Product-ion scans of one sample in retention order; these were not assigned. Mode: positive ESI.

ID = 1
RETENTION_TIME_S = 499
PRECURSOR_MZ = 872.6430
59.062/1 184.072/2 667.584/1 689.584/2 785.578/2
785.609/1 796.689/3 796.713/1 812.580/2 812.658/1
813.570/16 813.675/1 814.634/8 814.680/5 814.708/4
823.669/1 824.667/1 872.644/100

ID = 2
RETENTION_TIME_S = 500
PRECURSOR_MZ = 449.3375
59.064/67 449.337/100

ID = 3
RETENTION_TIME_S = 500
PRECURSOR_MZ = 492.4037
60.085/6 88.112/3 100.116/5 102.129/100 149.023/5
251.042/9 307.111/22 363.170/37 419.234/13 419.250/6
457.181/4 475.295/49 492.399/79

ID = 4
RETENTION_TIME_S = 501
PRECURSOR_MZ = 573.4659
59.065/25 313.273/4 314.275/8 538.530/9 556.501/2
573.471/100

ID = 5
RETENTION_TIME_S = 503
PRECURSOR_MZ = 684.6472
59.064/12 88.077/3 88.114/20 264.272/11 280.270/3
281.251/3 282.279/10 316.283/5 334.296/11 385.332/4
386.326/10 580.542/9 630.622/3 648.619/13 648.653/6
666.635/100

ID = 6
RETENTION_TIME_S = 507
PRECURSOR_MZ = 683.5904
59.064/8 383.313/2 384.299/2 384.330/2 385.320/2
441.392/2 465.383/5 466.389/2 554.331/2 578.491/2
606.624/8 622.606/3 623.301/3 624.629/10 648.584/2
665.652/2 666.446/4 683.592/100

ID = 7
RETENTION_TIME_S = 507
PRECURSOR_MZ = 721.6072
59.064/9 74.098/3 184.074/3 236.238/3 264.267/20
282.280/3 580.538/11 586.592/5 604.601/79 622.609/21
630.611/18 630.639/3 648.628/5 721.598/100

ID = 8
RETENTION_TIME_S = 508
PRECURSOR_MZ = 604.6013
224.236/1 236.235/17 250.258/1 252.273/4 254.245/2
264.267/30 282.276/3 340.354/1 368.385/1 574.601/2
586.582/10 604.598/100

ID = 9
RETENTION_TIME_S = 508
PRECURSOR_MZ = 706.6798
59.064/16 155.142/2 184.074/2 261.221/5 264.270/2
409.331/15 411.345/37 435.345/2 463.373/3 489.390/45
491.407/4 517.424/44 519.440/7 545.449/4 630.616/5
671.559/4 689.568/10 706.676/100

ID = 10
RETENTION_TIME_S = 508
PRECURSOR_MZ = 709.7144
59.062/2 88.113/25 236.239/1 254.243/1 264.265/3
491.399/6 492.402/1 518.430/1 519.440/3 520.402/1
520.448/2 604.597/18 604.633/2 622.611/11 692.559/1
692.604/1 707.451/1 709.713/100

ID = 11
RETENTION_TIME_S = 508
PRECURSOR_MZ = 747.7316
59.063/24 184.072/12 264.267/22 459.306/4 612.611/12
630.614/100 648.633/33 747.741/10

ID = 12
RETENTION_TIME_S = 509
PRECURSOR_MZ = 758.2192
147.066/2 184.073/3 207.031/2 221.084/4 266.999/1
281.051/17 295.104/1 326.969/1 341.019/8 355.070/5
400.984/1 415.035/5 429.087/9 475.002/1 503.106/14
741.188/1 758.219/100

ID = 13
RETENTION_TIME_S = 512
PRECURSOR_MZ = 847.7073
59.063/13 184.072/38 632.626/5 640.645/9 662.616/13
760.583/93 788.560/15 788.612/12 788.662/7 789.619/100
789.691/7 829.680/10 830.659/7 830.695/9 837.663/11

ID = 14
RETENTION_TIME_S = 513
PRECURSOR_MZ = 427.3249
86.096/1 95.092/1 136.931/2 162.948/12 185.111/2
222.018/7 262.983/1 264.265/8 373.886/2 418.318/17
427.326/100

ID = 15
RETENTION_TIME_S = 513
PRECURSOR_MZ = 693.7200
88.114/30 262.251/31 338.283/11 339.286/9 340.290/15
393.317/8 394.339/24 395.354/19 396.357/9 578.520/19
588.597/9 606.612/8 612.601/10 630.614/69 648.632/26
658.585/81 676.600/29 693.718/100

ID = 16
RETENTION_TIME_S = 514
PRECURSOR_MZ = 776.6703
88.114/27 184.073/100 517.421/6 519.433/8 573.488/6
591.354/15 616.182/5 617.161/5 635.640/6 716.457/7
759.553/5

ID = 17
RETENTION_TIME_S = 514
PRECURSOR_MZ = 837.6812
654.612/10 778.604/18 837.676/100

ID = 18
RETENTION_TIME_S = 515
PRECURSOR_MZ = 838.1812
654.613/68 655.616/34 778.604/100 779.608/80 838.179/30

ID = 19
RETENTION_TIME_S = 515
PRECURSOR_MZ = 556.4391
89.062/3 133.085/7 177.112/4 221.136/3 283.183/1
327.200/2 371.229/36 539.423/10 556.440/100

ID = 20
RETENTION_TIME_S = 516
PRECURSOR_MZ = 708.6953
59.062/13 88.114/1 369.353/1 410.338/1 411.340/2
490.389/1 491.392/3 492.414/1 521.443/2 632.634/1
650.646/3 663.451/1 673.629/1 691.558/1 706.413/1
708.693/100

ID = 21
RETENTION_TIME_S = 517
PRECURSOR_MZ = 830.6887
184.074/100 185.072/12 185.084/7 369.353/16 557.410/8
613.480/8 647.494/23 654.600/8 661.535/16 662.529/11
668.698/9 764.581/25 778.592/18 813.667/16 821.703/7
822.700/13 822.715/7 823.658/55

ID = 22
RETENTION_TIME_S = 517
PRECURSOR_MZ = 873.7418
59.065/3 184.072/17 661.532/4 786.603/48 814.562/5
814.599/3 815.631/3 815.694/100

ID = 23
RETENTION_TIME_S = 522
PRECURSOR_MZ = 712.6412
74.099/13 88.113/1 369.357/1 487.390/1 495.448/1
511.386/1 512.388/1 537.519/1 625.634/1 651.641/1
659.632/1 694.550/2 712.642/100

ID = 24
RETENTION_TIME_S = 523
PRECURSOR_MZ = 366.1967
88.113/37 181.061/4 201.040/22 223.102/12 279.092/100
282.190/10 283.164/6 331.257/6 331.276/6 349.301/15

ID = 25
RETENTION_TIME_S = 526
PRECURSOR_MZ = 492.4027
101.109/3 102.129/100 307.112/7 363.169/16 391.299/4
419.230/13 475.295/27 492.404/60

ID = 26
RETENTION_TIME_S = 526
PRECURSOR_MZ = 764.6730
74.098/11 88.114/1 100.113/6 102.130/1 184.074/4
185.077/1 579.533/20 617.179/3 623.503/1 665.652/1
705.482/1 764.669/100

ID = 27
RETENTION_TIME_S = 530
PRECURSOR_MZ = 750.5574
59.063/51 60.066/3 88.114/9 617.183/3 633.633/16
651.640/3 750.547/100

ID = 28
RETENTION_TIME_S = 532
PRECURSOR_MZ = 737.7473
88.114/37 264.268/6 282.279/1 614.620/2 632.631/29
650.641/11 737.746/100

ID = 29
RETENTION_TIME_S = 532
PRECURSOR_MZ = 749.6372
59.063/10 264.268/20 282.278/3 614.620/7 632.631/93
650.640/24 749.632/100

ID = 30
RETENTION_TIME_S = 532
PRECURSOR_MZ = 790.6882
74.099/3 83.086/1 100.113/8 184.072/13 185.075/2
186.076/1 429.381/1 512.384/1 605.550/8 672.613/1
672.630/1 673.628/2 673.655/1 674.631/1 730.538/1
731.493/1 788.166/1 790.681/100

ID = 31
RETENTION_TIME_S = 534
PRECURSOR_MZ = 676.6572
264.267/22 290.282/4 292.295/12 557.164/3 616.175/42
617.183/11 640.637/8 658.647/100

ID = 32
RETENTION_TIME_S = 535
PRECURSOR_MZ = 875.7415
59.064/3 184.071/11 692.602/3 787.590/3 788.609/76
788.665/5 802.637/3 815.567/5 816.590/10 817.712/5
875.734/100

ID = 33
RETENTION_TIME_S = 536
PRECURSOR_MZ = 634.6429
88.114/1 264.265/1 265.272/1 266.283/12 268.300/4
284.294/3 368.389/5 616.589/1 616.638/21 617.624/2
634.648/100

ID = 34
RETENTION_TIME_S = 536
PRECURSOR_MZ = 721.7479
59.062/2 88.113/29 184.073/8 264.259/3 369.348/8
370.357/9 422.368/5 451.214/6 580.531/19 580.550/4
606.528/2 616.624/4 634.643/20 658.630/4 686.607/11
703.661/6 704.627/4 721.750/100

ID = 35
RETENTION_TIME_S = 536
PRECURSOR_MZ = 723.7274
74.098/7 88.113/9 264.267/15 370.358/11 425.364/7
426.363/19 439.377/9 492.409/10 505.425/12 506.431/9
519.444/7 520.446/17 523.438/14 608.552/8 632.631/44
650.641/15 706.599/11 723.732/100

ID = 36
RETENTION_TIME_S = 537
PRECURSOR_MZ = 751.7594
59.064/6 88.113/35 102.129/16 118.124/3 390.279/3
568.489/3 632.640/5 634.640/25 646.646/6 652.655/37
664.654/2 691.504/3 692.488/11 710.380/57 710.427/2
711.363/6 739.574/4 751.763/100

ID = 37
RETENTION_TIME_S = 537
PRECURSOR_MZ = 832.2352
88.114/1 184.073/7 185.076/2 221.085/3 266.995/1
281.051/6 341.017/2 355.070/20 415.033/3 429.090/3
503.105/3 573.484/1 575.509/2 577.119/1 649.514/3
773.506/2 815.219/1 832.238/100

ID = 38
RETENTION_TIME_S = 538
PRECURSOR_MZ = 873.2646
184.073/8 785.587/3 786.596/100 815.696/7 856.716/7
873.270/23

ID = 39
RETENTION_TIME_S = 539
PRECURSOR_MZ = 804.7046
88.114/22 184.072/3 413.265/3 414.267/2 493.422/6
519.438/1 521.450/2 545.460/1 547.473/1 573.485/1
575.496/2 601.517/4 621.487/2 745.476/2 787.641/2
804.699/100

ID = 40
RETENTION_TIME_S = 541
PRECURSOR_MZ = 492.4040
102.129/100 307.112/7 363.173/6 419.232/11 475.293/16
492.403/39

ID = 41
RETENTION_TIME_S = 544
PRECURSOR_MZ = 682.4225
184.070/37 339.286/15 367.346/50 383.315/16 383.350/43
385.358/22 411.346/22 465.396/27 493.422/31 495.439/37
552.326/26 553.334/19 609.401/54 615.596/27 647.595/100
665.436/35 665.464/77 682.427/43

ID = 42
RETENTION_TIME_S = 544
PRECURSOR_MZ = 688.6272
133.086/2 369.349/7 383.328/3 412.349/4 413.352/5
414.354/4 440.381/3 441.384/5 442.386/9 443.392/4
468.411/5 469.414/12 470.416/13 471.419/10 498.444/5
499.446/6 503.302/11 688.629/100

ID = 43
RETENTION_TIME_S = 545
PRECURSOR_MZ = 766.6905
74.099/10 83.088/1 100.112/10 184.072/1 440.383/1
542.406/1 565.409/1 566.419/1 581.540/1 766.685/100

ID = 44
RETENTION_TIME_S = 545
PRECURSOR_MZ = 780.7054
88.114/53 521.455/5 745.624/2 780.701/100

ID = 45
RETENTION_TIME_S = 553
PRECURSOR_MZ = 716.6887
59.064/25 716.689/100

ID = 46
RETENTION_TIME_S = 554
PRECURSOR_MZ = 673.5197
358.337/11 358.353/4 638.614/100

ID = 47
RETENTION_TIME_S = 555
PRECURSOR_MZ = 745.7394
88.078/5 88.114/53 184.073/2 467.408/3 545.458/3
727.618/3 745.736/100

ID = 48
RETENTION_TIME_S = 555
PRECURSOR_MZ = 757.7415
83.087/1 100.113/23 184.073/1 337.242/6 338.245/5
696.581/1 697.589/15 757.739/100

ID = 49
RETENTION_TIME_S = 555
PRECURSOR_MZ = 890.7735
261.221/4 573.486/19 575.501/14 576.507/4 577.516/18
590.483/3 591.492/17 592.501/5 593.506/8 599.503/11
601.518/17 603.532/12 616.501/3 617.510/7 837.725/6
855.742/70 873.742/9 890.774/100

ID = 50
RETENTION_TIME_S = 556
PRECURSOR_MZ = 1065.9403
149.022/13 167.035/4 279.159/5 360.351/5 391.284/100
408.313/6 640.626/90 658.641/4 675.669/33 763.653/3
767.609/24 782.592/4 1048.825/6 1048.865/9 1065.947/28

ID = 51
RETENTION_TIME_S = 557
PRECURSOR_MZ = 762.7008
257.210/4 261.221/13 317.247/5 439.377/15 463.377/18
465.392/43 467.407/95 489.393/14 491.408/17 493.423/4
517.423/84 519.439/18 545.453/100 547.471/7 573.485/31
601.516/14 727.620/17 745.631/37

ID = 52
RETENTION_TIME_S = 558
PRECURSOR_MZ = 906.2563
184.072/12 207.030/1 221.084/3 267.002/1 281.050/4
295.102/1 341.018/4 355.069/12 400.984/1 415.033/1
429.086/17 503.101/2 578.516/1 633.493/1 651.145/1
767.608/2 889.717/1 906.254/100

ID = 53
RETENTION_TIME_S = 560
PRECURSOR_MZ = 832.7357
88.114/21 100.113/1 184.072/1 521.455/17 549.486/4
573.485/1 575.503/2 649.509/1 773.504/1 815.672/4
832.727/100

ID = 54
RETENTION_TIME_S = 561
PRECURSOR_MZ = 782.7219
88.113/62 184.073/4 523.468/3 782.716/100

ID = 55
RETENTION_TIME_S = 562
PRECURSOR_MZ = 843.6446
184.072/14 245.146/1 501.353/1 517.410/1 529.377/2
541.417/1 557.412/3 712.642/1 718.611/1 785.588/2
825.722/1 826.747/1 840.944/1 843.639/100

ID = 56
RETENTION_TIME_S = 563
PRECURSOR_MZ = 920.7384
184.072/1 601.515/1 602.519/9 603.526/11 604.525/3
605.547/2 717.575/1 717.595/2 718.596/2 825.463/2
835.611/2 835.655/2 838.688/1 860.593/1 860.613/1
885.778/11 903.779/2 920.727/100

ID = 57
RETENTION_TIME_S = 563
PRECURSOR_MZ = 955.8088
59.063/2 184.070/3 261.110/10 713.656/3 717.600/6
718.607/3 848.545/2 854.679/5 868.678/2 870.559/4
870.734/2 895.632/16 895.662/5 896.597/2 896.671/3
897.747/3 920.731/2 955.802/100

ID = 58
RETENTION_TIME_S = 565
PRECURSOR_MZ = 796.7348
74.098/2 100.113/2 101.112/2 102.129/46 184.072/2
796.730/100

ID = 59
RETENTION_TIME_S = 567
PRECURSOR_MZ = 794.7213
74.099/21 100.113/2 184.072/2 594.449/1 794.715/100

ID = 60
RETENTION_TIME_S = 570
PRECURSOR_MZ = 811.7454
88.114/14 89.117/5 102.129/8 184.073/100 185.076/8
743.602/5 769.633/8 811.741/87

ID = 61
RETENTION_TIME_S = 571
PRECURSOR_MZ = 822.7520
74.099/8 75.102/1 88.113/1 100.113/1 102.129/15
184.072/2 467.406/1 549.483/1 734.576/1 735.570/2
745.622/1 822.742/100

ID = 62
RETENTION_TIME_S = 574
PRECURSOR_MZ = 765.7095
465.393/15 466.396/22 467.408/54 468.412/100 491.408/21
492.411/40 494.426/11 496.443/11 519.440/21 520.442/45
521.454/10 522.457/22 547.471/21 548.473/56 550.489/15
575.501/13 576.505/43 578.521/13

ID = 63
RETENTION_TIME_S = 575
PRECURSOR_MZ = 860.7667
88.114/48 547.468/2 549.486/10 575.501/6 601.515/6
843.699/2 860.761/100

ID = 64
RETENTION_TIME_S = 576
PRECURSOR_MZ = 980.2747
221.082/4 281.049/10 291.233/5 295.103/2 341.018/5
355.068/10 415.040/3 429.086/13 503.107/13 655.498/6
821.639/4 822.660/5 963.249/2 963.723/70 980.275/100

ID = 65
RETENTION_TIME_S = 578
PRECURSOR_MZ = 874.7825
74.098/4 75.103/1 100.113/1 101.110/1 102.129/21
184.074/2 575.503/1 601.514/2 759.570/1 786.600/2
787.600/13 874.774/100

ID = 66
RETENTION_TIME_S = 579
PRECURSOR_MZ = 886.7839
88.114/44 573.484/1 575.502/20 599.503/3 601.516/5
869.717/4 886.777/100

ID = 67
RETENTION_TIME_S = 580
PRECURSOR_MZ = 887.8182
88.114/42 89.117/5 575.501/55 576.505/100 602.521/4
786.602/3 870.723/27

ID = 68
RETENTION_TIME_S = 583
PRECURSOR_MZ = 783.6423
59.064/11 60.066/1 60.084/2 184.073/11 185.075/2
467.410/5 495.436/6 503.407/1 523.470/5 551.493/1
583.467/1 723.649/1 724.494/1 783.641/100

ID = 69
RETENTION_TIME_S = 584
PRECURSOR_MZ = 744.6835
184.072/3 442.383/4 467.406/2 468.413/5 469.416/12
470.417/15 471.424/8 496.440/4 497.444/10 498.445/16
499.456/10 524.474/6 525.477/11 526.477/16 527.479/14
553.508/4 554.503/3 744.685/100

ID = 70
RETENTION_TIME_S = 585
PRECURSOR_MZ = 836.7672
88.114/76 549.483/4 577.515/16 836.761/100

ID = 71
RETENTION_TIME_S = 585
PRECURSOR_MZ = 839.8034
88.114/100 89.118/32 90.121/4 116.144/15 184.074/5
551.490/4 552.506/4 578.523/6 579.540/4 580.523/7
762.503/9 771.639/16 773.649/5 774.547/10 780.684/4
792.519/3 822.606/4

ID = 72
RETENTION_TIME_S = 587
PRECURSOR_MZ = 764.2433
102.127/4 184.073/5 263.240/3 465.400/4 467.408/40
491.407/10 493.427/5 519.436/28 523.469/4 547.468/31
575.498/9 577.506/4 579.531/23 616.172/14 617.179/100

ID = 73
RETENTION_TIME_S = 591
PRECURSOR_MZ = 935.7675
59.063/4 116.110/1 133.139/1 548.476/1 834.613/1
850.700/6 875.594/2 875.612/2 875.634/13 876.609/4
886.751/1 899.646/2 899.679/2 918.628/2 918.650/1
918.798/3 918.844/1 935.780/100

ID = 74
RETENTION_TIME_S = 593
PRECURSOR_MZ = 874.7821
74.099/13 100.114/1 184.072/1 547.470/1 575.505/1
601.517/1 646.490/1 787.602/6 874.779/100

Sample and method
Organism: Homo sapiens
This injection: method: positive mode; clinical group: control (non-SIDS death); material: postmortem serum
Data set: Metabolomics Workbench ST000673 - GNPS - Lipidomics in (SIDS) Sudden Infant Death Syndrome
